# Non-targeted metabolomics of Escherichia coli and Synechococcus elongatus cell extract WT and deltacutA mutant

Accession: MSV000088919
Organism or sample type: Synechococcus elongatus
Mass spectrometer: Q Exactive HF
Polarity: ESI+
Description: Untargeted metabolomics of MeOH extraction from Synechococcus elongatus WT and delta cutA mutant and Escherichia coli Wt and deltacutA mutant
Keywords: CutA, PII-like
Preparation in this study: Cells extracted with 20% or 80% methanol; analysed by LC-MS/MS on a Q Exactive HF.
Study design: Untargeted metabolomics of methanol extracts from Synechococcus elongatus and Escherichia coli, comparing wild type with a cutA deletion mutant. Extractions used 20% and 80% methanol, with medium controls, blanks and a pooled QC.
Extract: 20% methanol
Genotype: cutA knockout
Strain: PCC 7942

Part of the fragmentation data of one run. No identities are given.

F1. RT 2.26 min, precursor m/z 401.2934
72.0815	20
74.0970	100
147.1864	5
183.1625	12
214.0577	4
224.2145	5
229.9454	5
275.9405	5

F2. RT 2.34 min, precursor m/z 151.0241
64.9147	33
67.0547	50
95.0860	73
98.9840	43
123.0808	41
133.0340	100
151.0238	99

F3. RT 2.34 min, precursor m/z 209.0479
69.1034	10
123.0233	48
135.0232	100
136.0508	14
138.0659	33
153.0337	38
161.0388	19
164.0449	22
166.0605	14
173.0384	36
181.0710	16
182.0556	29
203.9377	21
207.0324	11

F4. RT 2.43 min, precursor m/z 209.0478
123.0235	41
135.0234	100
153.0336	46
161.0397	15
173.0385	18
185.9266	18
203.9372	20
207.0313	17
209.0460	29

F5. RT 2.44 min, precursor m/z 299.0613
56.9654	4
140.0016	17
158.0127	13
186.0068	10
204.0183	15
220.2786	9
266.9969	6
271.0956	10
272.0814	10
281.0514	7
283.0302	22
285.0287	9
289.1063	7
299.0609	100

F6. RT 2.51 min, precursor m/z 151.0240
57.9940	24
95.0860	36
98.9848	26
133.0349	70
151.0240	100

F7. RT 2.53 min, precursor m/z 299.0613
73.0475	4
160.1441	4
217.2335	12
217.2591	9
266.9998	7
271.0962	5
283.0290	25
285.0288	9
299.0613	100

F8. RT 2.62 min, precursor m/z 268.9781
91.0575	3
131.0010	4
149.0114	3
177.0065	6
224.2851	4
268.9774	100

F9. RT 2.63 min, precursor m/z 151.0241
95.0859	47
133.0345	95
151.0241	100

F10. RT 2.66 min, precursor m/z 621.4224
74.0970	100
89.1195	7
147.1855	10
183.1625	51
185.1584	10
218.1855	25
303.3188	8
311.3009	6

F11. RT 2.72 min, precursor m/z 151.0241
61.0416	22
95.0856	29
133.0345	100
151.0240	61

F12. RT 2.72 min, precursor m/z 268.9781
73.0473	2
149.0115	5
177.0067	6
211.2013	2
268.9771	100

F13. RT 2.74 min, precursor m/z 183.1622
57.0705	7
74.0969	100
80.9454	3
90.9036	5
108.9138	4
116.9658	6
120.9136	7
126.9241	3
138.9245	4
146.9736	3
152.9398	7
155.9738	3
164.9843	17
170.9763	4

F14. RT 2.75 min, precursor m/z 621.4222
74.0969	100
75.9724	5
147.1858	10
169.9049	5
182.0412	5
183.1621	50
184.1993	6
185.1594	12
218.1667	12
218.1931	16
303.3193	6

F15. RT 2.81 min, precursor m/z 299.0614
91.0574	4
218.0355	19
266.9977	6
281.0502	7
283.0279	23
285.0261	5
299.0610	100

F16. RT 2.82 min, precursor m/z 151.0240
95.0855	25
103.0236	21
109.0643	30
109.0765	22
133.0345	79
145.8326	20
151.0239	100

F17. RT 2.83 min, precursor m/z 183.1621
57.0705	9
74.0969	100
90.9038	5
108.9143	4
116.9662	6
120.9139	5
126.9245	3
138.9246	4
146.9738	4
152.9399	8
155.0562	4
155.9751	3
164.9840	14
170.9766	5

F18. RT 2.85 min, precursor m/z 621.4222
74.0970	100
147.1862	11
183.1625	52
185.1595	16
218.1854	22
303.3335	6
386.8848	4
395.2383	5
432.3942	4
472.1013	5

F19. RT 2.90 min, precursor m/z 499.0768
110.0600	2
180.0766	8
198.0872	16
255.9879	3
277.0015	9
295.0120	100
297.0275	5
303.3218	3
313.0223	3
318.0282	6
320.0072	13
338.0184	4
456.0699	5
499.0763	21

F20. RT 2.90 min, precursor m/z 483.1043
236.0351	4
238.0478	3
256.0627	3
257.0180	3
261.0298	12
279.0397	87
281.0555	5
281.9883	3
295.0318	4
297.0503	100
302.0547	5
320.0637	4
440.0951	3
483.1076	16

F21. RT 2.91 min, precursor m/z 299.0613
196.9791	4
218.0403	18
266.9983	7
283.0298	25
285.0276	9
299.0616	100

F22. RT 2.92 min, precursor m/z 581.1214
262.9894	7
289.1230	4
303.0197	100
359.0461	48

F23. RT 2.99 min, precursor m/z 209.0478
106.9789	22
123.0235	46
135.0230	100
166.0483	62
167.0560	32
209.0463	53

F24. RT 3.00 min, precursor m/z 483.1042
236.0341	4
239.0074	3
257.0180	3
261.0294	10
279.0060	4
279.0397	79
281.0554	6
295.0344	8
297.0500	100
299.0640	4
302.0547	7
320.0656	5
440.1013	4
483.1037	26

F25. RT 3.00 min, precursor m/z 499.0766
180.0766	6
198.0873	16
255.9884	3
277.0015	7
280.9963	4
295.0120	100
297.0284	5
313.0237	3
318.0273	5
320.0077	13
338.0174	4
443.0499	2
456.0707	5
499.0768	20

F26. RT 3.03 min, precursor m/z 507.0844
63.9372	5
285.0108	6
301.0041	13
303.0198	100
420.0888	11
445.0823	6
463.0987	12
464.0792	11
489.0731	54

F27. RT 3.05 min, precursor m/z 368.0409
175.9951	5
229.9723	5
253.8091	5
255.9879	21
264.2095	6
280.9962	31
295.0125	100
297.9980	11
309.9976	23
313.0222	20
318.0280	8
326.8506	5
337.0205	13

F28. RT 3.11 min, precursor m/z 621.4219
74.0970	100
147.1847	10
183.1617	47
185.1589	10
522.4879	6

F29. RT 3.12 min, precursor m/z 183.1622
57.0705	6
74.0969	100
84.0560	5
90.9040	4
108.9142	4
113.9643	3
116.9660	5
120.9141	5
138.9246	4
152.9402	6
155.0562	21
155.9748	3
164.9845	13
170.9770	3

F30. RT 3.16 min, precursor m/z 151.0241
95.0859	28
133.0348	73
151.0237	100

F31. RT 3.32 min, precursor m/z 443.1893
62.0482	4
165.0643	96
166.0720	13
222.0985	100
307.1341	5

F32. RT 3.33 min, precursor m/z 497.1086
218.8408	6
276.0162	8
280.0130	4
294.0280	100
294.0836	2
296.0438	6
303.3272	2
317.0440	5
440.0725	15
479.0950	2
497.1081	23

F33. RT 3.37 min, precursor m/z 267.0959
73.0473	20
91.0579	15
141.0781	3
164.0569	17
165.0648	5
192.0520	15
210.0618	100
222.0979	4
223.1056	8
229.0011	4
251.0037	5
252.9829	5
265.0178	4

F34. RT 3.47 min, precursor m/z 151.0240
81.0705	29
95.0492	28
95.0853	27
109.0650	35
123.0431	30
133.0341	87
151.0236	100

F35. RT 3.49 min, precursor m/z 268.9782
94.0398	4
149.0119	6
177.0078	6
224.2836	4
250.7634	3
268.9770	100

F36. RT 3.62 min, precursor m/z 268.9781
77.8786	3
78.9748	3
131.0003	4
149.0117	6
177.0064	5
225.0639	5
268.9773	100

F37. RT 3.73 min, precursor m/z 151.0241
133.0342	100
148.0208	34
151.0240	71

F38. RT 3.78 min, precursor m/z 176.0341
56.9653	6
130.0112	4
139.0157	12
148.0210	100
157.0263	87
166.0319	3
176.0344	4

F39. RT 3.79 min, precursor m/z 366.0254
68.0798	4
253.9728	5
258.7328	5
278.9822	22
292.9962	100
296.9921	5
303.3336	14
307.9821	28
311.0078	23

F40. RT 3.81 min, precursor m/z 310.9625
60.0817	5
78.0637	5
93.0136	5
165.0547	8
219.0267	20
236.7282	6
236.9721	8
262.9834	8
274.9849	14
278.9815	12
292.9972	100
308.1874	6
310.9626	42

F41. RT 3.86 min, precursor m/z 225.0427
56.8838	5
59.5559	5
61.6081	5
79.0521	5
122.4399	5
137.8791	5
225.0426	100

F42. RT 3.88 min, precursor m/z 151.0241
68.0684	24
103.0244	26
105.0703	30
133.0346	100
140.0321	51
148.0208	38
151.0238	80

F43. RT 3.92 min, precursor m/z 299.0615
57.0304	3
123.1225	4
216.7729	18
216.7990	12
237.8237	3
281.0500	5
283.0294	24
285.0291	6
299.0612	100

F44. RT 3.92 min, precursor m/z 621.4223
74.0969	100
147.1855	9
166.9980	5
183.1620	45
185.1593	12

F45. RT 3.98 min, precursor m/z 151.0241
77.0233	27
81.0705	25
95.0861	31
98.9839	28
121.0348	34
133.0345	100
151.0243	64

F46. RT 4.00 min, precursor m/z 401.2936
57.0706	3
74.0969	100
102.9627	3
105.9764	3
108.0417	3
147.1855	4
183.1624	15
217.0458	22
303.3192	5
352.9837	3

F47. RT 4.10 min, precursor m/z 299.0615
61.0770	3
73.0474	7
76.0878	4
91.0581	4
131.8403	4
139.1091	4
218.2193	22
266.9963	5
281.0533	4
283.0292	18
285.0284	7
299.0611	100

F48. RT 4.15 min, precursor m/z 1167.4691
84.0446	5
146.0601	11
188.0703	100
189.0728	9
205.0975	40
225.1018	7
309.2710	4
334.1392	50
335.1437	7

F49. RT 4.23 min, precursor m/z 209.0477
69.9444	8
123.0233	47
135.0232	100
153.0340	33
158.0383	7
161.0389	16
173.0391	35
185.9280	12
203.9382	28

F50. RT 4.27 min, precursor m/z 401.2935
57.0706	2
72.0814	3
74.0969	100
90.0554	2
124.9688	3
147.1849	5
183.1628	10
216.8937	19
289.8323	3
303.3110	4
334.8474	3

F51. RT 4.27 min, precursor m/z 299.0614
179.9310	6
194.9090	7
208.1728	6
270.0654	5
283.0300	16
285.0276	11
299.0615	100

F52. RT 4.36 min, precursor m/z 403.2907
74.0970	100
82.0077	3
86.0966	3
144.9324	3
147.1856	4
175.9745	3
183.1618	10
187.1454	3
193.2059	3
210.1356	3
216.7851	20
224.8005	3
262.0538	3
303.3153	5

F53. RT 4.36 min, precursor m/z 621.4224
74.0970	100
107.9704	5
126.9432	5
147.1859	11
183.1623	54
185.1597	15
218.2199	17
218.2463	8
258.3007	5
303.3309	8
340.0756	5
411.7086	5
432.0125	6
561.7040	5

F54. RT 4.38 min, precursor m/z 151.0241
95.0859	23
98.9907	21
123.0814	23
131.0943	22
133.0346	100
139.9283	19
151.0241	80

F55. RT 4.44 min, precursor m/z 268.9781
73.0473	6
119.0661	5
177.0069	7
229.2134	5
268.9775	100

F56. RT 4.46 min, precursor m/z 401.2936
74.0970	100
147.1855	4
158.1234	3
173.0912	3
183.1622	10
216.7846	19
303.3339	5

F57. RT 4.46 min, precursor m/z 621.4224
74.0969	100
147.1852	10
183.1622	54
185.1586	14
218.1876	21
278.9553	5
303.3139	6

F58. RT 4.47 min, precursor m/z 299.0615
78.0679	4
102.0558	4
140.0455	4
207.9639	5
265.0208	6
266.9980	5
281.0501	7
283.0291	23
299.0614	100

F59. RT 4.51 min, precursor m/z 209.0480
123.0232	40
135.0231	100
153.0339	34
161.0385	16
173.0383	30
185.9275	11
203.9383	27

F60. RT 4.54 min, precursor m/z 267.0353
73.0473	100
91.0578	81
100.9504	19
154.1662	23
156.9956	20
220.9648	43
229.0016	44
252.9834	25
267.0317	36

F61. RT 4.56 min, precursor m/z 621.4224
65.8821	4
74.0969	100
84.8719	4
133.8647	4
143.0215	5
147.1848	6
183.1621	43
185.1592	11
218.2244	22
303.3277	6
451.1594	4
609.0810	4

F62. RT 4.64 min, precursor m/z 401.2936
57.0706	3
74.0969	100
79.0676	2
144.8844	2
177.8326	2
183.1624	11
216.7854	19
303.3112	4
303.3446	4
341.3394	2

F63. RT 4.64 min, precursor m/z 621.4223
74.0970	100
103.8946	4
112.1269	5
147.1858	11
183.1622	47
185.1578	10
186.9197	4
218.1911	20
303.3133	5
303.3472	6

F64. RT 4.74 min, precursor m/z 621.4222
74.0969	100
147.1853	11
183.1620	48
185.1589	13
218.1884	25
303.3052	6
303.3400	7
471.5158	5

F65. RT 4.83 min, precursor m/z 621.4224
72.9095	4
74.0970	100
76.0778	3
147.1857	7
158.8168	4
183.1623	49
185.1597	11
216.7653	9
216.7914	19
269.2336	4
303.3202	8
495.1627	4
508.7352	4

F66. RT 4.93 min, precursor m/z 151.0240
78.8861	28
103.0241	39
133.0347	100
151.0242	84

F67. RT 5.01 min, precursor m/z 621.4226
53.0253	4
74.0970	100
147.1859	11
183.1623	56
185.1590	14
216.7663	25
216.7921	13
303.3326	10

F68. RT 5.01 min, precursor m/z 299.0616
73.0472	7
178.1285	5
281.0514	11
283.0293	13
299.0612	100

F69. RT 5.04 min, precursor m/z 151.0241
81.0704	26
95.0854	23
103.0243	47
112.9848	21
133.0347	100
151.0244	74

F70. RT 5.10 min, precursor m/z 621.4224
57.0702	5
74.0969	100
147.1857	6
158.0976	6
173.8403	6
183.1623	48
185.1594	13
216.7762	46
234.0630	5
303.3173	11

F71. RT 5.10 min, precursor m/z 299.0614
67.9191	5
74.0970	5
278.0419	5
283.0284	24
299.0608	100

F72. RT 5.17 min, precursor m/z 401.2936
74.0970	100
86.0445	2
133.9320	2
183.1619	10
218.0285	10
303.3197	5

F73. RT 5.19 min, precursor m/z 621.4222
74.0969	100
147.1856	12
183.1620	49
185.1591	11
216.7780	47
303.3386	8
545.0911	5

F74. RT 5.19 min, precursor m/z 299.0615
73.0473	8
89.8928	5
211.1229	8
213.0478	20
222.1163	8
255.0951	100
266.9972	5
268.9963	5
283.0307	14
283.9647	5

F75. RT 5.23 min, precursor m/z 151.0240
98.8760	17
103.0242	29
133.0345	100
151.0238	52

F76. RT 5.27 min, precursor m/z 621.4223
70.9820	5
74.0969	100
113.1455	5
147.1851	12
183.1620	60
185.1590	13
216.7676	27
216.7931	8
256.8893	4
303.3226	10

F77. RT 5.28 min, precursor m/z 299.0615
111.9476	5
157.8589	5
224.2441	7
283.0294	21
299.0606	100

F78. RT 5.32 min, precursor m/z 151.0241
56.9607	17
78.0746	20
95.0863	25
103.0241	26
111.0546	20
133.0349	93
151.0235	100

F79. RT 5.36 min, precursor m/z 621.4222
57.0702	5
64.8884	5
74.0970	100
98.1194	5
147.1858	16
183.1621	55
185.1593	16
217.0143	16
217.0408	19
303.3282	12
328.3437	6
452.2949	5

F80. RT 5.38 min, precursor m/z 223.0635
56.9653	11
73.0472	24
91.0575	23
109.1003	8
131.0013	30
131.0121	8
149.0120	100
166.0486	13
167.0222	27
167.0565	12
207.0330	22
209.0109	28
223.0631	35

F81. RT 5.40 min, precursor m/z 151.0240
78.9682	18
93.0695	24
103.0241	31
133.0346	100
151.0241	76

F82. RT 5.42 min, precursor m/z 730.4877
51.0255	5
64.0647	5
74.0969	100
103.0268	6
147.1853	14
183.1624	74
185.1582	14
292.2256	7
303.3331	13
331.0699	6
588.3066	7

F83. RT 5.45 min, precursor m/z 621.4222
74.0970	100
147.1855	10
150.0880	5
183.1622	58
185.1592	15
338.1827	5
431.0827	5
573.6845	6

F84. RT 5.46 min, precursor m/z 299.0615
83.0862	7
129.1316	7
161.1316	9
189.1265	12
266.9975	8
283.0291	16
299.0611	100

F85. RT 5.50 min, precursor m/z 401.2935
74.0969	100
85.0298	2
147.1853	5
183.1617	13
218.2152	12
314.7076	3
357.8282	3
380.1432	2

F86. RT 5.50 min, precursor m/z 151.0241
81.0971	17
103.0250	21
133.0341	100
151.0239	45

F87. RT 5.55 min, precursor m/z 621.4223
74.0969	100
94.0651	4
109.0815	5
147.1853	12
183.1623	56
185.1588	13
303.3256	7
413.8354	5
486.3165	6
594.4109	4
613.7783	6

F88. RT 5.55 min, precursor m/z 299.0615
57.8879	5
91.0577	7
165.9405	6
281.0487	7
283.0289	15
299.0611	100

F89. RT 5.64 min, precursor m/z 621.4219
74.0969	100
147.1854	10
183.1625	49
184.2027	5
185.1588	14
216.7631	16
216.7899	19
303.3199	8
498.7811	5

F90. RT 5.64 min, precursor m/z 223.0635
56.9655	23
73.0473	23
91.0579	23
131.0012	44
149.0118	100
164.8973	7
167.0225	31
207.0326	19
209.0115	33
223.0635	36

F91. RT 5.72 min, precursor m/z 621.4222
63.9914	5
74.0970	100
89.9883	4
131.8485	5
147.1853	10
183.1618	64
185.1590	15
216.7744	37
303.3014	6
303.3380	11
428.7360	6
557.3166	6
